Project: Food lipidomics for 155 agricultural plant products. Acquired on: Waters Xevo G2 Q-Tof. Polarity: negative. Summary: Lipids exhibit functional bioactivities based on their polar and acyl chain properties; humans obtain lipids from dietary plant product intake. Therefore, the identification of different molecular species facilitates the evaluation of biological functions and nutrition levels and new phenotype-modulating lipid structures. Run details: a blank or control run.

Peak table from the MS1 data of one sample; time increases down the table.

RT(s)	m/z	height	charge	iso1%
497	146.960	2.0e2	-	-
497	669.452	3.8e2	-	-
497	757.445	1.0e2	-	-
497	119.946	1.2e2	-	-
497	699.491	1.0e2	-	-
497	137.007	2.6e2	-	-
497	148.051	2.4e2	-	-
497	125.033	1.6e2	-	-
498	181.935	1.7e2	-	-
498	107.026	1.7e2	-	-
498	146.964	3.3e2	-	-
498	673.473	2.1e2	-	-
498	124.048	1.6e2	-	-
498	697.490	1.6e2	-	-
499	318.711	2.0e2	-	-
499	734.473	1.1e2	-	-
499	197.807	3.6e2	-	-
499	123.054	2.6e2	-	-
499	231.934	1.2e2	-	-
499	142.887	3.0e2	-	-
499	672.459	2.4e2	-	-
500	137.027	1.5e2	-	-
500	255.826	1.1e2	-	-
500	221.844	2.9e2	-	-
500	121.032	2.1e2	-	-
500	694.428	1.7e2	-	-
501	124.047	1.5e2	-	-
501	672.481	3.2e2	-	-
501	136.050	2.4e2	-	-
502	146.880	8.8e1	-	-
502	216.906	2.3e2	-	-
502	194.084	1.2e2	-	-
503	123.053	1.1e2	-	-
504	693.452	2.2e2	-	-
504	195.809	3.8e2	-	-
504	697.479	3.4e2	-	-
504	255.821	1.9e2	-	-
504	107.021	1.8e2	-	-
504	187.942	8.9e1	-	-
504	320.718	3.4e2	-	-
